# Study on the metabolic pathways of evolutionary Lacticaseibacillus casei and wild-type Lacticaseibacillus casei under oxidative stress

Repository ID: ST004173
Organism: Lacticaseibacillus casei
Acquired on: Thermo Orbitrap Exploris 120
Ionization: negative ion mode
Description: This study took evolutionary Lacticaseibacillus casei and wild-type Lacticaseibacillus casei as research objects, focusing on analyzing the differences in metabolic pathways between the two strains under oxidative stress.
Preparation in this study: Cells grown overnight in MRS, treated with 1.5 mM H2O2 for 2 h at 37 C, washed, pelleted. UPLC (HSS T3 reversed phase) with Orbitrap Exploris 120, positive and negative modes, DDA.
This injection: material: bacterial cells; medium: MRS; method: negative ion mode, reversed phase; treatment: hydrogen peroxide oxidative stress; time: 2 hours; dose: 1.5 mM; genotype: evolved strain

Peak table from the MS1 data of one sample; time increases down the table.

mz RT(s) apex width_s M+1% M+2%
78.959 55 2.9e6 3 - -
160.025 55 1.7e6 2 - -
402.995 55 9.4e5 12 - -
115.040 55 8.2e5 17 - -
112.999 55 6.4e5 16 - -
190.929 55 5.5e5 3 - -
420.010 56 2.2e6 1 - -
256.013 56 6.6e5 7 - -
262.093 56 2.3e6 1 - -
526.120 56 1.4e6 1 - -
134.047 56 1.0e6 1 - -
361.136 56 8.2e5 1 - -
130.015 56 7.0e5 2 - -
145.014 56 6.7e5 1 - -
203.068 56 6.2e5 3 - -
414.044 56 5.3e5 1 - -
360.060 56 5.0e5 1 - -
217.083 56 3.5e6 1 9 -
116.035 56 1.4e6 2 - -
373.137 56 7.7e5 1 - -
150.042 56 7.6e5 1 - -
361.010 56 7.2e5 1 - -
340.045 56 5.6e5 1 - -
88.004 56 5.2e5 2 - -
514.072 56 2.6e6 1 - -
278.125 56 2.4e6 3 - -
215.068 56 1.7e6 1 - -
256.094 57 1.2e6 4 - -
135.031 57 6.0e5 1 - -
629.054 57 3.4e6 1 - -
668.076 57 3.3e6 2 - -
647.065 57 2.7e6 2 - -
652.196 57 2.2e6 2 - -
693.119 57 2.0e6 1 - -
725.108 57 1.6e6 1 - -
418.157 57 9.5e5 1 - -
147.030 57 3.3e6 3 - -
238.003 57 2.3e6 5 - -
610.184 57 1.4e6 1 - -
522.088 57 1.4e6 2 - -
290.088 57 1.3e6 5 - -
154.999 57 1.2e6 3 - -
290.983 57 7.9e5 3 - -
513.124 57 2.6e6 2 - -
211.001 57 1.8e6 2 - -
383.047 57 1.4e6 3 - -
174.041 57 1.2e6 3 - -
627.985 58 2.1e6 2 - -
426.963 58 1.6e6 3 - -
251.077 58 1.2e6 3 - -
282.029 58 9.1e5 4 - -
628.992 58 2.0e6 3 - -
310.969 59 2.5e6 3 - -
215.068 59 6.0e5 3 - -
442.007 59 1.5e6 3 - -
122.025 59 1.2e6 7 - -
558.049 59 8.0e5 1 - -
133.050 59 2.9e6 2 - -
474.184 59 2.8e6 2 - -
91.004 59 1.6e6 28 - -
666.212 59 8.0e5 1 - -
326.943 59 6.9e5 2 - -
194.928 59 6.0e5 3 - -
372.974 59 2.5e6 2 - -
289.937 59 1.9e6 6 - -
358.018 59 1.2e6 2 - -
513.076 59 1.1e6 5 - -
310.979 59 7.7e5 3 - -
247.094 59 7.3e5 1 - -
362.147 59 7.0e5 1 - -
491.093 59 6.7e5 3 - -
496.072 59 5.0e5 2 - -
179.051 59 4.6e5 3 - -
131.035 60 1.4e6 22 - -
186.041 60 9.1e5 3 - -
164.012 60 8.1e5 2 - -
310.997 60 5.1e5 2 - -
204.051 60 5.1e5 3 - -
409.147 60 4.6e5 2 - -
115.004 60 2.1e6 4 - -
217.119 60 1.8e6 2 - -
275.088 60 1.7e6 2 - -
440.040 60 1.5e6 2 - -
373.981 60 1.4e6 2 - -
149.046 60 9.9e5 10 - -
370.125 60 6.3e5 3 - -
306.083 60 5.5e5 3 - -
263.968 60 5.3e5 2 - -
295.034 60 2.9e6 2 - -
359.157 60 2.7e6 2 - -
129.032 60 1.7e6 3 - -
357.003 60 1.0e6 2 - -
345.141 60 6.4e5 2 - -
126.020 60 6.0e5 2 - -
218.067 60 5.0e5 3 - -
247.985 61 1.6e6 3 - -
247.994 61 1.4e6 2 - -
556.238 61 1.2e6 2 - -
262.093 61 1.2e6 2 - -
470.152 61 1.1e6 3 - -
280.104 61 8.3e5 3 - -
263.959 61 7.2e5 2 - -
245.078 61 6.7e5 3 - -
227.960 61 5.5e5 3 - -
132.030 61 5.5e5 7 - -
249.025 61 4.8e5 4 - -
356.157 61 4.5e5 3 - -
288.120 61 1.4e6 2 - -
313.114 61 9.8e5 3 - -
284.075 61 8.0e5 2 - -
495.064 61 7.2e5 2 - -
436.087 61 4.8e5 3 - -
160.062 61 2.5e6 3 - -
484.217 61 1.5e6 3 - -
231.028 61 1.3e6 2 - -
600.227 61 8.3e5 3 - -
404.131 61 6.5e5 1 - -
103.004 61 5.5e5 3 - -
471.162 61 2.4e6 2 31 -
421.110 61 1.7e6 2 - -
196.023 61 1.4e6 3 - -
360.105 61 1.0e6 2 - -
346.044 61 8.7e5 4 - -
240.049 61 8.6e5 4 - -
515.174 61 6.3e5 3 - -
456.173 61 6.0e5 1 - -
327.131 61 5.6e5 2 - -
295.094 62 2.4e6 2 28 -
217.030 62 1.2e6 8 - -
115.040 62 1.0e6 44 - -
320.129 62 8.9e5 3 - -
112.986 62 3.6e6 6 - -
387.225 62 8.5e5 2 - -
687.167 62 8.4e5 2 - -
689.088 62 7.9e5 2 - -
281.114 62 7.0e5 2 - -
586.189 62 4.5e5 1 - -
524.104 62 2.3e6 3 19 -
442.017 62 1.1e6 3 - -
440.086 62 9.5e5 3 24 -
614.242 62 6.9e5 2 42 -
373.209 62 5.4e5 1 - -
281.081 63 1.5e6 3 - -
277.033 63 1.4e6 5 - -
222.044 63 1.4e6 3 - -
307.067 63 1.3e6 2 - -
444.174 63 8.4e5 6 26 -
252.088 63 7.0e5 4 - -
261.062 63 5.2e5 2 - -
642.284 63 5.0e5 2 - -
190.928 63 4.8e5 3 - -
499.216 63 1.3e6 3 - -
483.294 63 6.2e5 2 - -
572.198 63 6.1e5 3 - -
258.146 63 3.3e6 2 11 -
489.195 63 2.5e6 2 24 -
538.083 63 2.1e6 2 22 -
260.125 63 1.5e6 2 - -
105.019 63 1.1e6 6 - -
524.247 63 1.0e6 2 22 -
287.136 63 9.8e5 2 - -
270.091 63 7.8e5 6 - -
119.035 63 3.0e6 16 - -
470.189 63 2.9e6 2 24 -
799.323 63 1.1e6 3 42 -
469.120 63 8.6e5 2 - -
112.999 63 7.8e5 10 - -
444.022 63 5.1e5 3 - -
406.183 63 4.5e5 5 - -
385.137 64 1.9e6 2 - -
403.183 64 1.5e6 2 14 -
661.243 64 1.4e6 3 24 -
78.959 64 1.3e6 5 - -
146.046 64 1.3e6 10 - -
460.205 64 7.7e5 2 - -
458.153 64 5.9e5 3 - -
360.142 64 5.1e5 2 - -
170.046 64 4.6e5 4 - -
360.071 64 2.8e6 2 13 -
286.104 64 2.1e6 3 18 -
517.190 64 1.8e6 2 16 -
301.152 64 1.4e6 3 - -
681.178 64 1.2e6 3 39 -
378.096 64 8.6e5 5 - -
226.065 64 8.2e5 10 - -
873.324 64 6.1e5 2 - -
242.115 64 5.7e5 3 - -
526.146 64 5.7e5 1 - -
788.309 64 5.0e5 2 - -
499.180 64 4.9e5 3 - -
469.205 64 4.4e5 3 - -
203.104 64 3.4e6 2 10 -
400.147 64 2.7e6 2 19 -
205.035 64 2.6e6 2 9 -
230.115 64 2.5e6 3 - -
515.211 64 2.1e6 3 23 -
371.121 64 1.4e6 3 - -
469.278 64 1.3e6 2 26 -
316.115 64 7.7e5 3 - -
445.205 64 7.6e5 2 - -
